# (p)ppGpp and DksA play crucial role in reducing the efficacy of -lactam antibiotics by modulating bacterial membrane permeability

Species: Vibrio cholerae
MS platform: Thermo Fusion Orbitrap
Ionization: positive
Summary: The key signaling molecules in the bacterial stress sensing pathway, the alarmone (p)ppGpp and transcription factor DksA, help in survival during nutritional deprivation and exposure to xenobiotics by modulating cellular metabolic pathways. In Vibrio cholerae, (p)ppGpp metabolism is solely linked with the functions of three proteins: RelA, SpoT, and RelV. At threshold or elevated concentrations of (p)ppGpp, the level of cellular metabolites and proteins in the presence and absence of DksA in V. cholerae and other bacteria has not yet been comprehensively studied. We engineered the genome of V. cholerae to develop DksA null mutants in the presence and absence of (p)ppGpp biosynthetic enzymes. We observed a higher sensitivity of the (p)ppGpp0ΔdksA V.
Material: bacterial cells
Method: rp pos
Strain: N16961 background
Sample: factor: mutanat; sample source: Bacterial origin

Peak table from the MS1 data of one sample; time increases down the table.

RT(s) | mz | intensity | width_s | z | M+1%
10 | 179.179 | 4.2e3 | 7 | - | -
10 | 405.124 | 3.0e3 | 9 | - | -
11 | 251.237 | 4.7e3 | 25 | - | -
11 | 197.117 | 3.7e3 | 19 | - | -
11 | 223.097 | 3.5e3 | 9 | - | -
13 | 237.185 | 6.2e3 | 18 | - | -
13 | 105.935 | 4.8e3 | 27 | - | -
15 | 187.169 | 4.7e3 | 18 | - | -
15 | 128.107 | 4.0e3 | 23 | - | -
15 | 181.071 | 3.8e3 | 16 | - | -
17 | 225.148 | 3.9e3 | 19 | - | -
19 | 103.039 | 5.3e3 | 27 | - | -
19 | 90.063 | 3.6e3 | 19 | - | -
20 | 74.068 | 5.6e3 | 27 | - | -
20 | 81.045 | 4.7e3 | 21 | - | -
20 | 267.268 | 3.7e3 | 11 | - | -
22 | 179.107 | 5.7e3 | 16 | - | -
22 | 272.230 | 4.1e3 | 28 | - | -
24 | 141.091 | 1.4e4 | 23 | - | -
24 | 374.103 | 7.9e3 | 23 | - | -
24 | 195.138 | 5.6e3 | 19 | - | -
24 | 161.132 | 4.4e3 | 9 | - | -
24 | 130.131 | 3.9e3 | 25 | - | -
26 | 143.959 | 6.1e3 | 23 | - | -
26 | 245.949 | 5.1e3 | 21 | - | -
26 | 278.233 | 3.9e3 | 14 | - | -
26 | 105.070 | 3.7e3 | 11 | - | -
26 | 155.134 | 3.4e3 | 16 | - | -
26 | 91.054 | 2.9e3 | 21 | - | -
27 | 83.049 | 5.6e3 | 25 | - | -
27 | 207.211 | 5.0e3 | 28 | - | -
27 | 159.113 | 4.4e3 | 28 | - | -
29 | 277.265 | 5.2e3 | 7 | - | -
29 | 189.112 | 5.0e3 | 11 | - | -
31 | 162.991 | 2.9e4 | 7 | - | -
31 | 431.086 | 4.0e3 | 14 | - | -
31 | 100.112 | 3.9e3 | 9 | - | -
33 | 137.030 | 3.9e4 | 5 | - | -
36 | 301.141 | 3.8e4 | 7 | - | -
36 | 185.115 | 3.3e4 | 7 | - | -
36 | 441.298 | 3.0e4 | 7 | - | -
36 | 225.183 | 2.4e4 | 12 | - | -
36 | 184.058 | 2.2e4 | 11 | - | -
36 | 193.120 | 1.8e4 | 12 | - | -
36 | 157.084 | 1.7e4 | 18 | - | -
36 | 237.183 | 1.5e4 | 12 | - | -
42 | 243.027 | 4.1e4 | 7 | - | -
42 | 150.113 | 3.8e4 | 12 | - | -
43 | 320.145 | 3.9e4 | 9 | - | -
43 | 337.041 | 3.2e4 | 7 | - | -
43 | 277.249 | 1.1e4 | 16 | - | -
45 | 261.058 | 3.0e4 | 7 | - | -
45 | 275.135 | 1.7e4 | 7 | - | -
45 | 113.023 | 1.6e4 | 9 | - | -
45 | 132.066 | 1.2e4 | 27 | - | -
47 | 257.074 | 4.2e4 | 7 | - | -
47 | 117.102 | 3.6e4 | 7 | - | -
47 | 186.076 | 3.1e4 | 9 | - | -
47 | 405.010 | 2.7e4 | 18 | - | -
47 | 115.037 | 2.6e4 | 7 | - | -
47 | 260.053 | 2.0e4 | 9 | - | -
47 | 138.055 | 1.4e4 | 7 | - | -
47 | 100.076 | 1.2e4 | 7 | - | -
47 | 146.081 | 1.2e4 | 11 | - | -
47 | 114.055 | 1.2e4 | 64 | - | -
47 | 117.055 | 1.1e4 | 11 | - | -
47 | 93.055 | 8.3e3 | 14 | - | -
49 | 189.123 | 4.2e4 | 5 | - | -
49 | 262.103 | 4.0e4 | 7 | - | -
49 | 522.203 | 3.6e4 | 7 | - | -
49 | 261.037 | 3.5e4 | 16 | - | -
49 | 336.140 | 3.1e4 | 7 | - | -
49 | 346.041 | 3.0e4 | 9 | - | -
49 | 589.106 | 2.9e4 | 5 | - | -
49 | 127.039 | 2.8e4 | 12 | - | -
49 | 144.066 | 2.5e4 | 23 | - | -
49 | 145.050 | 2.5e4 | 9 | - | -
49 | 70.065 | 2.3e4 | 7 | - | -
49 | 429.089 | 2.2e4 | 39 | - | -
49 | 173.092 | 2.1e4 | 5 | - | -
49 | 263.087 | 1.7e4 | 7 | - | -
49 | 97.029 | 1.7e4 | 12 | - | -
49 | 706.066 | 1.6e4 | 9 | - | -
49 | 206.102 | 1.6e4 | 11 | - | -
49 | 684.256 | 1.5e4 | 7 | - | -
49 | 85.029 | 1.5e4 | 12 | - | -
49 | 163.060 | 1.4e4 | 12 | - | -
49 | 590.090 | 1.1e4 | 7 | - | -
49 | 606.085 | 9.3e3 | 30 | - | -
49 | 331.036 | 7.1e3 | 7 | - | -
49 | 158.081 | 7.1e3 | 21 | - | -
49 | 225.043 | 5.4e3 | 23 | - | -
50 | 484.201 | 3.7e4 | 5 | - | -
50 | 582.061 | 2.1e4 | 14 | - | -
50 | 130.965 | 1.4e4 | 7 | - | -
50 | 851.264 | 1.4e4 | 11 | - | -
50 | 119.018 | 1.2e4 | 9 | - | -
50 | 423.064 | 9.1e3 | 7 | - | -
50 | 642.082 | 9.1e3 | 11 | - | -
50 | 690.215 | 8.7e3 | 9 | - | -
50 | 328.112 | 7.7e3 | 11 | - | -
50 | 206.066 | 7.2e3 | 9 | - | -
52 | 630.071 | 4.1e4 | 14 | - | -
52 | 217.032 | 2.9e4 | 9 | - | -
52 | 652.053 | 9.5e3 | 23 | - | -
52 | 199.133 | 5.4e3 | 19 | - | -
54 | 237.079 | 1.1e4 | 48 | - | -
54 | 237.185 | 5.2e3 | 25 | - | -
54 | 285.243 | 4.9e3 | 115 | - | -
56 | 322.993 | 3.9e4 | 53 | - | -
56 | 178.993 | 2.6e4 | 11 | - | -
56 | 362.985 | 2.0e4 | 50 | - | -
56 | 233.946 | 1.7e4 | 9 | - | -
56 | 178.964 | 7.0e3 | 9 | - | -
56 | 118.050 | 5.4e3 | 12 | - | -
56 | 594.159 | 4.5e3 | 9 | - | -
58 | 341.003 | 3.4e4 | 57 | - | -
58 | 167.091 | 2.1e4 | 14 | - | -
58 | 306.997 | 2.1e4 | 7 | - | -
58 | 234.954 | 1.7e4 | 11 | - | -
58 | 203.004 | 1.5e4 | 9 | - | -
58 | 321.962 | 1.5e4 | 7 | - | -
58 | 204.992 | 1.2e4 | 11 | - | -
58 | 224.925 | 6.8e3 | 7 | - | -
58 | 100.039 | 5.5e3 | 25 | - | -
58 | 270.953 | 5.3e3 | 7 | - | -
58 | 176.998 | 5.3e3 | 9 | - | -
59 | 293.008 | 2.2e4 | 7 | - | -
59 | 322.970 | 1.1e4 | 7 | - | -
59 | 205.047 | 1.0e4 | 12 | - | -
59 | 183.102 | 9.2e3 | 44 | - | -
59 | 273.167 | 6.2e3 | 16 | - | -
59 | 214.089 | 4.8e3 | 12 | - | -
59 | 405.125 | 4.0e3 | 11 | - | -
61 | 301.958 | 1.0e4 | 7 | - | -
61 | 520.139 | 5.8e3 | 44 | - | -
61 | 139.050 | 3.7e3 | 12 | - | -
63 | 80.021 | 3.0e4 | 9 | - | -
63 | 178.946 | 2.5e4 | 9 | - | -
63 | 219.098 | 2.5e4 | 9 | - | -
63 | 256.960 | 2.3e4 | 7 | - | -
63 | 233.157 | 1.7e4 | 9 | - | -
63 | 225.010 | 1.4e4 | 7 | - | -
63 | 223.944 | 1.3e4 | 9 | - | -
63 | 209.964 | 1.3e4 | 9 | - | -
63 | 165.007 | 1.0e4 | 9 | - | -
63 | 139.054 | 7.2e3 | 9 | - | -
63 | 181.013 | 7.1e3 | 7 | - | -
63 | 299.085 | 5.3e3 | 21 | - | -
63 | 689.122 | 5.2e3 | 11 | - | -
63 | 172.141 | 5.0e3 | 51 | - | -
63 | 205.122 | 4.4e3 | 18 | - | -
65 | 484.202 | 2.5e4 | 11 | - | -
65 | 180.984 | 2.3e4 | 9 | - | -
65 | 194.990 | 1.7e4 | 9 | - | -
65 | 339.070 | 1.5e4 | 12 | - | -
65 | 79.013 | 1.2e4 | 7 | - | -
65 | 79.030 | 1.1e4 | 7 | - | -
65 | 192.105 | 9.4e3 | 9 | - | -
65 | 317.212 | 8.5e3 | 11 | - | -
65 | 295.230 | 6.3e3 | 7 | - | -
65 | 196.957 | 5.9e3 | 9 | - | -
65 | 208.979 | 5.5e3 | 7 | - | -
65 | 193.122 | 5.1e3 | 21 | - | -
66 | 242.562 | 3.8e4 | 9 | - | -
66 | 484.117 | 3.2e4 | 11 | - | -
66 | 468.102 | 5.9e3 | 73 | - | -
66 | 375.102 | 4.4e3 | 21 | - | -
68 | 153.054 | 1.8e4 | 9 | - | -
68 | 308.064 | 1.2e4 | 7 | - | -
68 | 260.197 | 1.0e4 | 11 | - | -
68 | 245.077 | 9.8e3 | 9 | - | -
68 | 376.260 | 5.5e3 | 39 | - | -
68 | 153.034 | 5.3e3 | 37 | - | -
68 | 446.987 | 4.0e3 | 9 | - | -
70 | 190.013 | 3.7e4 | 11 | - | -
70 | 499.120 | 2.2e4 | 9 | - | -
70 | 130.086 | 1.3e4 | 28 | - | -
70 | 266.075 | 1.3e4 | 9 | - | -
70 | 267.059 | 9.4e3 | 11 | - | -
70 | 129.055 | 6.5e3 | 50 | - | -
70 | 160.097 | 4.7e3 | 32 | - | -
70 | 211.133 | 4.6e3 | 14 | - | -
72 | 370.052 | 3.8e4 | 19 | 1 | 17
72 | 187.060 | 2.4e4 | 9 | - | -
72 | 212.959 | 1.6e4 | 7 | - | -
72 | 259.093 | 1.5e4 | 14 | - | -
72 | 695.133 | 1.3e4 | 11 | - | -
72 | 301.151 | 1.0e4 | 11 | - | -
72 | 302.100 | 9.2e3 | 7 | - | -
72 | 375.224 | 8.6e3 | 11 | - | -
72 | 192.159 | 7.4e3 | 7 | - | -
72 | 307.034 | 6.3e3 | 7 | - | -
72 | 161.981 | 5.1e3 | 37 | - | -
72 | 81.053 | 4.5e3 | 16 | - | -
72 | 191.179 | 4.1e3 | 21 | - | -
74 | 240.108 | 3.7e4 | 9 | - | -
74 | 205.071 | 3.4e4 | 9 | - | -
74 | 467.137 | 3.3e4 | 7 | - | -
74 | 196.987 | 2.2e4 | 7 | - | -
74 | 214.998 | 2.0e4 | 7 | - | -
74 | 349.067 | 1.7e4 | 19 | - | -
74 | 130.965 | 1.6e4 | 11 | - | -
74 | 243.978 | 1.4e4 | 7 | - | -
74 | 217.082 | 1.2e4 | 9 | - | -
74 | 504.061 | 9.7e3 | 7 | - | -
74 | 320.145 | 9.0e3 | 11 | - | -
74 | 441.111 | 7.7e3 | 16 | - | -
74 | 121.017 | 5.3e3 | 32 | - | -
74 | 138.055 | 4.4e3 | 7 | - | -
75 | 332.280 | 7.0e3 | 21 | - | -
75 | 84.081 | 6.9e3 | 136 | - | -
75 | 247.227 | 5.6e3 | 39 | - | -
75 | 83.049 | 5.6e3 | 12 | - | -
75 | 193.121 | 5.5e3 | 67 | - | -
75 | 184.986 | 5.3e3 | 14 | - | -
75 | 271.090 | 5.2e3 | 12 | - | -
75 | 278.233 | 5.2e3 | 11 | - | -
75 | 175.148 | 5.0e3 | 60 | - | -
75 | 128.019 | 3.9e3 | 12 | - | -
77 | 320.316 | 2.3e4 | 28 | - | -
77 | 306.300 | 1.4e4 | 30 | - | -
77 | 176.055 | 1.3e4 | 9 | - | -
77 | 172.977 | 1.2e4 | 32 | - | -
77 | 125.986 | 1.2e4 | 21 | - | -
77 | 193.029 | 7.4e3 | 11 | - | -
77 | 158.003 | 6.8e3 | 12 | - | -
77 | 143.997 | 5.8e3 | 12 | - | -
79 | 330.073 | 3.6e4 | 12 | - | -
79 | 125.038 | 1.8e4 | 34 | - | -
79 | 158.081 | 5.3e3 | 14 | - | -
79 | 187.169 | 4.7e3 | 25 | - | -
79 | 309.089 | 4.7e3 | 11 | - | -
81 | 286.090 | 1.5e4 | 9 | - | -
81 | 215.201 | 6.4e3 | 220 | - | -
82 | 123.055 | 3.9e4 | 9 | - | -
82 | 168.066 | 1.0e4 | 11 | - | -
82 | 139.148 | 9.8e3 | 291 | - | -
82 | 371.037 | 9.4e3 | 23 | - | -
82 | 172.040 | 8.1e3 | 7 | - | -
82 | 267.195 | 5.6e3 | 12 | - | -
82 | 394.347 | 4.4e3 | 19 | - | -
82 | 431.068 | 4.2e3 | 16 | - | -
82 | 194.162 | 3.8e3 | 44 | - | -
84 | 148.043 | 3.0e4 | 12 | - | -
84 | 104.053 | 2.6e4 | 9 | - | -
84 | 251.070 | 1.4e4 | 11 | - | -
84 | 289.151 | 1.1e4 | 11 | - | -
84 | 131.034 | 7.4e3 | 9 | - | -
84 | 303.166 | 6.9e3 | 9 | - | -
84 | 115.050 | 4.2e3 | 11 | - | -
86 | 680.110 | 1.6e4 | 18 | - | -
86 | 171.026 | 1.4e4 | 9 | - | -
86 | 297.279 | 5.8e3 | 30 | - | -
86 | 181.071 | 5.3e3 | 14 | - | -
86 | 276.108 | 4.1e3 | 12 | - | -
88 | 165.091 | 3.7e4 | 59 | - | -
88 | 130.965 | 2.1e4 | 16 | - | -
88 | 159.113 | 6.4e3 | 124 | - | -
88 | 141.014 | 5.9e3 | 25 | - | -
88 | 237.185 | 5.9e3 | 21 | - | -
88 | 240.165 | 5.2e3 | 23 | - | -
88 | 392.288 | 5.0e3 | 19 | - | -
88 | 81.045 | 5.0e3 | 11 | - | -
88 | 208.178 | 5.0e3 | 18 | - | -
88 | 113.964 | 4.5e3 | 12 | - | -
88 | 141.055 | 4.0e3 | 14 | - | -
88 | 142.167 | 3.1e3 | 11 | - | -
89 | 386.047 | 1.9e4 | 25 | - | -
89 | 237.221 | 1.5e4 | 442 | - | -
89 | 220.082 | 1.4e4 | 12 | - | -
89 | 213.221 | 9.0e3 | 181 | - | -
89 | 183.101 | 8.9e3 | 16 | - | -
89 | 171.102 | 7.4e3 | 55 | - | -
89 | 304.114 | 5.7e3 | 16 | - | -
89 | 702.092 | 5.6e3 | 14 | - | -
89 | 201.112 | 4.7e3 | 37 | - | -
89 | 219.211 | 4.2e3 | 16 | - | -
91 | 179.107 | 6.0e3 | 73 | - | -
91 | 299.126 | 5.6e3 | 16 | - | -
91 | 184.058 | 5.1e3 | 25 | - | -
91 | 128.107 | 4.8e3 | 21 | - | -
91 | 140.032 | 4.0e3 | 19 | - | -
91 | 112.084 | 3.6e3 | 16 | - | -
93 | 240.108 | 2.0e4 | 9 | - | -
93 | 187.060 | 1.6e4 | 7 | - | -
93 | 151.148 | 1.0e4 | 225 | - | -
93 | 217.107 | 6.7e3 | 58 | - | -
93 | 173.080 | 6.0e3 | 58 | - | -
93 | 359.316 | 4.5e3 | 30 | - | -
93 | 151.975 | 4.5e3 | 28 | - | -
93 | 191.179 | 3.4e3 | 9 | - | -
95 | 215.016 | 3.5e4 | 11 | - | -
95 | 205.071 | 2.5e4 | 11 | - | -
95 | 210.061 | 1.4e4 | 11 | - | -
95 | 307.034 | 7.4e3 | 7 | - | -
95 | 369.352 | 6.5e3 | 60 | - | -
95 | 175.024 | 5.4e3 | 7 | - | -
97 | 130.965 | 2.1e4 | 18 | - | -
97 | 224.078 | 1.3e4 | 18 | - | -
97 | 129.018 | 1.0e4 | 11 | - | -
97 | 276.987 | 9.0e3 | 12 | - | -
97 | 205.118 | 8.0e3 | 12 | - | -
97 | 255.196 | 6.5e3 | 74 | - | -
97 | 97.008 | 5.2e3 | 14 | - | -
97 | 227.164 | 4.6e3 | 44 | - | -
97 | 241.180 | 4.6e3 | 87 | - | -
97 | 163.039 | 3.7e3 | 14 | - | -
98 | 381.102 | 1.9e4 | 7 | - | -
98 | 433.279 | 1.6e4 | 11 | - | -
98 | 311.040 | 1.4e4 | 7 | - | -
98 | 296.064 | 1.4e4 | 9 | - | -
98 | 275.135 | 1.2e4 | 16 | - | -
98 | 224.114 | 8.6e3 | 11 | - | -
98 | 182.104 | 7.9e3 | 9 | - | -
98 | 161.970 | 7.7e3 | 158 | - | -
98 | 225.149 | 4.7e3 | 50 | - | -
100 | 175.002 | 3.8e4 | 12 | - | -
100 | 138.043 | 3.4e4 | 11 | - | -
100 | 234.097 | 1.5e4 | 67 | - | -
100 | 141.091 | 1.4e4 | 18 | - | -
100 | 220.998 | 1.4e4 | 9 | - | -
100 | 274.081 | 1.1e4 | 7 | - | -
100 | 298.115 | 1.1e4 | 9 | - | -
100 | 419.263 | 1.1e4 | 7 | - | -
100 | 477.042 | 1.0e4 | 7 | - | -
100 | 282.279 | 4.6e3 | 18 | - | -
100 | 106.004 | 4.1e3 | 19 | - | -
100 | 142.131 | 4.1e3 | 16 | - | -
102 | 247.129 | 2.6e4 | 12 | - | -
102 | 265.253 | 8.6e3 | 188 | - | -
102 | 197.115 | 5.5e3 | 16 | - | -
102 | 272.230 | 5.1e3 | 30 | - | -
102 | 181.010 | 5.0e3 | 7 | - | -
102 | 160.025 | 5.0e3 | 9 | - | -
102 | 137.066 | 4.8e3 | 7 | - | -
102 | 152.017 | 4.3e3 | 27 | - | -
104 | 133.101 | 1.4e4 | 128 | - | -
104 | 239.149 | 5.2e3 | 16 | - | -
104 | 104.071 | 4.3e3 | 30 | - | -
104 | 174.076 | 3.5e3 | 16 | - | -
105 | 368.085 | 9.6e3 | 16 | - | -
105 | 129.053 | 9.4e3 | 18 | - | -
105 | 180.088 | 7.9e3 | 12 | - | -
105 | 320.145 | 5.5e3 | 11 | - | -
105 | 241.253 | 4.7e3 | 25 | - | -
105 | 93.013 | 4.2e3 | 41 | - | -
105 | 236.209 | 4.0e3 | 18 | - | -
107 | 183.101 | 1.0e4 | 12 | - | -
107 | 74.068 | 6.8e3 | 154 | - | -
107 | 392.288 | 5.4e3 | 16 | - | -
109 | 290.135 | 2.5e4 | 12 | - | -
109 | 152.032 | 1.7e4 | 11 | - | -
109 | 225.221 | 1.1e4 | 136 | - | -
109 | 246.145 | 9.1e3 | 14 | - | -
109 | 344.091 | 7.8e3 | 23 | - | -
109 | 237.184 | 6.1e3 | 16 | - | -
109 | 187.108 | 4.4e3 | 23 | - | -
109 | 177.127 | 4.3e3 | 34 | - | -
109 | 431.086 | 3.4e3 | 16 | - | -
111 | 293.175 | 1.2e4 | 253 | - | -
111 | 251.201 | 5.4e3 | 9 | - | -
111 | 160.097 | 4.7e3 | 12 | - | -
111 | 197.116 | 3.7e3 | 11 | - | -
113 | 141.091 | 1.6e4 | 30 | - | -
113 | 86.993 | 1.3e4 | 142 | - | -
113 | 76.039 | 8.3e3 | 388 | - | -
113 | 166.072 | 6.9e3 | 9 | - | -
113 | 464.131 | 5.9e3 | 21 | - | -
113 | 195.100 | 3.8e3 | 18 | - | -
114 | 167.055 | 1.4e4 | 149 | - | -
114 | 208.064 | 1.1e4 | 9 | - | -
114 | 277.249 | 1.1e4 | 136 | - | -
114 | 125.003 | 9.5e3 | 115 | - | -
114 | 115.039 | 8.9e3 | 18 | - | -
114 | 195.138 | 8.0e3 | 174 | - | -
114 | 143.082 | 6.0e3 | 35 | - | -
114 | 280.097 | 5.6e3 | 34 | - | -
114 | 179.179 | 5.1e3 | 46 | - | -
114 | 241.205 | 4.1e3 | 14 | - | -
114 | 181.086 | 3.1e3 | 14 | - | -
116 | 134.987 | 1.7e4 | 121 | - | -
116 | 90.948 | 1.2e4 | 140 | - | -
116 | 242.220 | 5.0e3 | 28 | - | -
116 | 211.133 | 4.6e3 | 18 | - | -
116 | 332.145 | 4.2e3 | 12 | - | -
116 | 394.347 | 3.5e3 | 11 | - | -
116 | 115.050 | 3.5e3 | 16 | - | -
118 | 158.154 | 1.3e4 | 25 | - | -
118 | 233.113 | 1.2e4 | 14 | - | -
118 | 266.042 | 1.1e4 | 9 | - | -
118 | 298.086 | 9.8e3 | 85 | - | -
118 | 183.102 | 9.5e3 | 23 | - | -
118 | 171.102 | 8.8e3 | 34 | - | -
118 | 333.177 | 7.9e3 | 14 | - | -
118 | 83.049 | 4.6e3 | 37 | - | -
118 | 289.237 | 4.4e3 | 19 | - | -
118 | 145.035 | 4.1e3 | 14 | - | -
118 | 175.096 | 3.4e3 | 41 | - | -
120 | 165.091 | 4.0e4 | 58 | - | -
